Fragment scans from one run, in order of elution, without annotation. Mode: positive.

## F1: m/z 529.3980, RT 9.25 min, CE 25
# mass;int
529.399;999
184.073;514
104.107;287
511.388;94
346.332;14
258.109;10

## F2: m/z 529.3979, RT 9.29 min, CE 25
# mass;int
529.399;999
184.073;524
104.107;282
511.387;92
258.111;12

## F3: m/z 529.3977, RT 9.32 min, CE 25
# mass;int
529.399;999
184.073;628
104.107;345
511.387;115
302.715;13
350.027;13

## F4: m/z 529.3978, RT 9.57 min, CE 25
# mass;int
529.398;999
184.073;490
104.106;269
511.388;74
405.931;58
102.963;56
521.287;53
357.851;51
439.078;49
113.083;47
172.004;47
118.850;45

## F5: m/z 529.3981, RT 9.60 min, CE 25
# mass;int
529.398;999
184.073;569
104.107;282
339.045;77
253.767;71
255.259;69
356.841;59

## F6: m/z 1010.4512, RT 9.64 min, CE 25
# mass;int
784.204;999
377.383;934
248.077;897
536.499;868
290.323;859
183.190;809
198.028;808
277.894;806
138.815;794
319.750;759
891.469;758
460.809;753
128.086;739
791.159;739
855.395;714
995.435;713
151.900;698
592.413;669
141.826;609

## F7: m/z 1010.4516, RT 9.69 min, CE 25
# mass;int
331.155;999
918.744;902
947.220;901
423.965;870
445.894;854
673.346;850
150.160;842
686.310;834
750.289;814
108.043;772
921.152;770
145.954;759
565.451;715

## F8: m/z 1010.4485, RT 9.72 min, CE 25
# mass;int
497.213;999
887.627;729
127.062;682
214.864;656
736.941;597

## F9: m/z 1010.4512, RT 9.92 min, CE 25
# mass;int
497.225;999
372.944;849
249.110;755
116.851;747
546.288;712
182.808;693
597.513;678
346.382;664
291.900;645
931.979;616

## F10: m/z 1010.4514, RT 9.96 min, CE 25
# mass;int
331.191;999
149.021;947
497.211;811
742.940;785
395.193;785
634.634;704
625.373;682
336.210;654
114.120;639
220.250;638
330.030;635
197.102;608
398.799;590
102.873;569

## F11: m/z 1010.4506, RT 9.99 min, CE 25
# mass;int
149.023;999
249.113;850
245.060;735
331.186;660
673.351;604
214.046;591
971.511;579
165.156;575
630.129;568
795.814;564
742.691;559
201.873;526
386.196;521
575.164;505
255.808;493

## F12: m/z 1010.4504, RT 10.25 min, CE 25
# mass;int
101.096;999
534.294;781
167.146;732
382.282;722
971.830;699
1002.252;696
250.953;693
651.325;679
310.261;659
105.012;635
191.064;606
529.232;593
133.110;585
670.349;581
402.478;580
438.883;580
171.100;538
171.107;534

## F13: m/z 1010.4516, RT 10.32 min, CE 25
# mass;int
218.914;999
739.817;843
339.201;842
574.482;828
369.346;799
185.087;796
291.979;791
404.969;784
317.974;759
302.778;729
105.127;725
186.212;707

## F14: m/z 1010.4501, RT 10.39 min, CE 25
# mass;int
586.711;999
642.048;994
483.469;937
279.054;892

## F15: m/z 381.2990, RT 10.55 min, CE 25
# mass;int
381.300;999
280.961;81
262.657;80
232.921;76
362.484;74
109.818;72
138.436;67
157.647;64

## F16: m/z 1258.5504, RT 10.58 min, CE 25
# mass;int
1129.908;999
1106.666;610
748.149;534
390.010;531
596.535;522
489.304;502
697.344;478
1053.936;465
621.560;456
736.186;450
1181.151;432
108.108;413
196.900;392
225.142;362
390.758;347

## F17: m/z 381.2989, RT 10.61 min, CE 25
# mass;int
381.299;999
176.004;89
181.123;80
182.056;75
205.024;74
150.161;70

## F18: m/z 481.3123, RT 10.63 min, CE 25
# mass;int
481.313;999
329.034;113
144.867;109
161.765;100
234.674;98
105.166;89
139.340;87
128.726;81
264.495;79
111.632;75

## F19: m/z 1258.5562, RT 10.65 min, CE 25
# mass;int
331.188;999
149.023;635
101.095;606
249.111;488
1129.880;470
559.697;434
349.157;379
656.810;339
524.243;337
288.234;337
1032.627;327
889.988;322
117.932;318
191.095;314
140.149;314
129.969;303
278.212;301
1073.809;292

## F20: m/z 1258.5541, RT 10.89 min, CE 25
# mass;int
101.096;999
331.190;961
1129.884;793
328.989;539
700.671;529
389.737;500
279.160;495
136.830;456
378.060;449
279.809;448
1119.756;447
141.899;442
257.305;442
368.745;437
193.837;430
1249.235;411
668.357;394
1162.265;389
503.875;375

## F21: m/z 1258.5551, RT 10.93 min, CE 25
# mass;int
331.191;999
1129.906;820
149.022;559
1190.411;502
101.096;466
231.102;459
300.707;436
344.317;419
1079.085;414
836.696;409
913.042;402
105.016;383
190.233;377
180.836;363
182.125;360
672.476;351
754.750;348
508.186;342
429.251;338
122.008;329
827.175;328
116.107;318

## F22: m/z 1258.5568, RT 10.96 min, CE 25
# mass;int
149.023;999
1129.918;961
1133.702;595
293.998;575
836.306;563
213.028;542
672.158;541
125.035;540
487.558;524
432.101;517
519.293;511
415.914;494
112.999;491
108.130;484
102.970;481

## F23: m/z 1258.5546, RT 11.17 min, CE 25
# mass;int
1129.892;999
1106.647;667
711.690;582
101.096;566
1018.914;543
470.990;515
327.996;513
404.858;513
372.107;493
606.271;480
381.009;475
885.936;470
150.166;470
279.767;468
249.094;457
249.722;457
662.773;457
1093.029;450
540.390;450
249.110;440
684.225;431
140.050;394

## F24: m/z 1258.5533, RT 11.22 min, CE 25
# mass;int
1129.917;999
1152.484;656
107.039;636
984.167;620
402.438;596
467.534;592
909.127;586
114.093;573
213.845;570
734.672;564
368.697;539
136.046;530
284.053;524
106.879;476

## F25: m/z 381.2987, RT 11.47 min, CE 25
# mass;int
381.300;999
255.085;48
351.260;45
223.805;45
105.120;41

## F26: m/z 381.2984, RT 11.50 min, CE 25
# mass;int
381.299;999
265.252;45
258.275;35
287.106;33

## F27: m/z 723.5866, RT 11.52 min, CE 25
# mass;int
723.585;999
340.321;194
713.598;105
159.201;95
609.396;92
544.273;92
122.129;92
140.828;90
584.222;89
172.829;86
400.484;84
240.111;81

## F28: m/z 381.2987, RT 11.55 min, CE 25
# mass;int
381.300;999
153.076;58
357.203;54
119.142;52
327.299;47
269.840;46
143.033;43
296.205;42
293.871;39

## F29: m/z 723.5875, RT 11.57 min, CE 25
# mass;int
723.586;999
340.319;179
519.007;77
285.692;71
368.019;69
373.230;67
598.873;64
169.909;56

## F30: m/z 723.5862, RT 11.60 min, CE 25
# mass;int
723.586;999
340.320;150
403.258;99
522.402;97
216.029;96
116.876;92
341.050;89
535.831;88
404.479;87
525.461;86
130.116;78
669.853;75

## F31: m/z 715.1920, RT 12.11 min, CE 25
# mass;int
121.028;999
697.183;810
220.875;154
167.118;134
573.767;133
302.986;132
218.054;130
142.871;127
678.410;125
448.064;125
333.074;120
149.057;118
479.541;105

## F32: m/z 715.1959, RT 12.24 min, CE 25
# mass;int
697.182;999
121.028;912
664.097;173
268.738;142
691.742;135
180.104;133
193.982;130
344.422;129
547.911;129
359.386;125

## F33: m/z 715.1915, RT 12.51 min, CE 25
# mass;int
697.186;999
121.028;749
529.275;130
163.118;127
538.739;122
407.403;120
221.905;119
631.494;118
129.031;115
586.105;113
704.319;112
260.838;111
216.820;105
320.026;104
120.967;93

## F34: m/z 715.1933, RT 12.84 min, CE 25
# mass;int
697.183;999
121.028;660
422.315;150
605.648;144
374.948;136
482.128;135
215.828;123
123.925;119
454.817;113

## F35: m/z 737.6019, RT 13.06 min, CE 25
# mass;int
737.601;999
116.107;277
340.324;63
443.187;50
383.471;49
694.233;48
313.710;45
158.146;44
170.877;44
102.989;37

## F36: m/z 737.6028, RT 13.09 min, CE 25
# mass;int
737.602;999
116.107;327
340.321;107
422.923;59
198.182;58
182.054;52
638.789;52
476.134;50
146.038;47
144.014;44
557.988;42
555.055;41
352.908;38

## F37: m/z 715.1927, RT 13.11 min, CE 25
# mass;int
697.186;999
121.028;824
188.040;158
308.751;154
144.102;151
104.134;147
225.885;147
253.118;145
600.364;145
137.823;136
154.012;135
534.835;133
236.063;133
428.314;130
334.382;128
220.246;126
152.878;116

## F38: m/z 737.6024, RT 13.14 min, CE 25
# mass;int
737.601;999
116.107;351
340.320;141
485.401;75
514.221;75
690.369;70
377.328;69
342.211;66
334.959;63
130.105;61
367.905;59
181.941;59
415.157;57
160.938;55

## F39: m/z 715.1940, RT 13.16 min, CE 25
# mass;int
697.183;999
121.028;820
531.764;142
295.046;136
261.222;118
227.240;117
296.818;114
422.925;113
508.448;112

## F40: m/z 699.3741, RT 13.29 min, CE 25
# mass;int
121.028;999
119.085;475
697.181;300
448.544;168
128.996;136
381.459;122
231.928;117
518.129;112
360.222;107
405.931;106
142.841;105
206.236;101

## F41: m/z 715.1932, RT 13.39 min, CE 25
# mass;int
697.187;999
121.028;817
597.010;155
363.997;153
448.759;142
340.990;141
584.566;130
613.107;125
712.420;124
231.855;123
239.301;120
162.053;116
183.915;109
676.161;108
630.660;107

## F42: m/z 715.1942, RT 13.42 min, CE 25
# mass;int
121.028;999
697.185;913
222.166;115
371.222;113
296.014;108
411.362;106

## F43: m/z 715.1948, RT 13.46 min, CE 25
# mass;int
121.028;999
697.185;942
288.353;147
585.351;142
656.660;129
101.921;124
692.907;124
510.058;121
517.490;119
123.153;118
604.842;118
568.252;117
158.026;115

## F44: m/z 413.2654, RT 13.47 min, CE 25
# mass;int
413.264;999
332.725;97
100.951;84
251.205;83
252.810;80
169.139;80

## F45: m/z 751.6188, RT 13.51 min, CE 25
# mass;int
751.618;999
368.350;198
593.144;153
326.953;133
291.962;132
287.904;130
284.794;124
420.204;123
355.026;121
336.052;117
341.792;112

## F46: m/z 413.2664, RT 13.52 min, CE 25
# mass;int
413.266;999
216.937;103
411.334;99
261.108;93
303.023;89
182.849;83
154.883;82
197.794;82
148.079;81
118.086;80
392.433;77
120.918;76
174.040;75

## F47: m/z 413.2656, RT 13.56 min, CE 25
# mass;int
413.265;999
202.118;99
392.228;97
186.828;92
336.107;82
132.905;82
180.873;81

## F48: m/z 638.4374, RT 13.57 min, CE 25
# mass;int
638.438;999
394.949;104
420.723;101
267.724;100
616.881;97
199.189;97
401.239;89
510.693;85

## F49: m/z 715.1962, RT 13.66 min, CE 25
# mass;int
697.183;999
121.028;914
343.021;147
584.116;142
135.928;140
360.074;137
206.834;136
289.207;133
649.864;132
487.457;129

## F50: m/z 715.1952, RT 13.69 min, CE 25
# mass;int
697.184;999
121.028;846
295.370;127
681.881;125
423.117;122
404.060;120
255.982;120
588.559;118
461.423;116
234.052;110
189.174;107
224.039;106
326.657;103

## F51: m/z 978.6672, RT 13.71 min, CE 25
# mass;int
259.168;999
818.954;559
492.487;439
206.236;432
555.350;422
811.034;411
128.962;408
101.070;390
226.218;356

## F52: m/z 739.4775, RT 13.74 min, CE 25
# mass;int
119.085;999
650.956;135
206.955;120
604.676;116
134.164;113
388.862;112
345.393;109
167.028;109
343.863;109

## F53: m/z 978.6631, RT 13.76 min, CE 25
# mass;int
259.167;999
191.025;483
334.301;470
565.606;469
843.451;452
514.788;438
371.849;420
408.296;400
623.114;399
214.094;397
462.994;397
811.061;395
282.847;391
212.110;386
699.385;385
233.145;370
653.591;351
304.857;347

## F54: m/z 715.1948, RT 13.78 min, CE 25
# mass;int
697.187;999
121.028;862
273.207;116
575.356;115
359.045;114
223.841;101

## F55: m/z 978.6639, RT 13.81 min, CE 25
# mass;int
259.168;999
351.371;706
648.827;607
700.241;591
960.705;568
716.595;568
598.512;532
284.987;528
536.634;523
239.042;514
433.667;507
585.677;484
244.939;462
252.087;456
187.085;436

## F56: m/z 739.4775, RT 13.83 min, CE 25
# mass;int
119.085;999
105.108;259
584.639;258
109.908;255
647.901;236
143.953;223
292.336;209
132.871;205
143.926;198
385.263;180
385.280;176

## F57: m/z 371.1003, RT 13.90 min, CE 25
# mass;int
355.073;999
371.097;977
349.121;714
364.323;642
106.859;587
113.959;547

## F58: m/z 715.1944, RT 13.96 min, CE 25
# mass;int
697.183;999
121.028;707
338.782;125
389.481;123
264.954;122
511.820;120
686.342;106
490.353;101
303.704;101
295.013;100
324.730;99
639.402;96
209.208;95

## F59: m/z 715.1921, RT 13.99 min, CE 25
# mass;int
697.181;999
121.028;882
113.895;136
390.198;124
266.758;108
297.056;107
365.936;105
177.159;103
108.129;101
669.980;101

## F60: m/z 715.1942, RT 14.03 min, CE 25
# mass;int
697.181;999
121.028;786
687.484;124
287.888;121
181.053;117
178.071;115
208.034;115
562.408;113
250.856;110
514.374;105
230.973;99

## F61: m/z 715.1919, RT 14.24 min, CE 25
# mass;int
697.187;999
121.028;915
200.977;155
111.958;148
508.674;139
133.127;132
199.793;131
253.053;130
128.898;129
708.883;128
553.694;122
247.175;122
135.125;115

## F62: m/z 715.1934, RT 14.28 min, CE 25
# mass;int
697.182;999
121.028;719
581.580;165
338.990;151
500.335;146
329.985;143
442.862;141
640.118;134
528.369;132
104.858;131
292.771;130
389.784;130
224.996;115

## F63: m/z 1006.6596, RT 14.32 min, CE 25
# mass;int
479.188;999
153.841;970
557.832;949
146.930;940
285.165;892
138.003;885
374.374;844
601.381;826
488.324;779
440.351;773
245.106;766
292.808;763
655.804;742
105.132;678

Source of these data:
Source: Hevea pauciflora
Instrument: Thermo LTQ XL
Study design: Latex lipidomes of six Hevea species and varieties were compared to find lipid differences that may underlie latex properties. H. brasiliensis was compared with related Hevea species, using three biological replicates per sample.
Method: positive mode, reversed phase C18
Material: latex
Run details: chromatography: Reversed phase; CERI L-column3 C18 Metal-Free column (100 x 2mm, 2µm); sample source: Latex; species: H. pauciflora
Data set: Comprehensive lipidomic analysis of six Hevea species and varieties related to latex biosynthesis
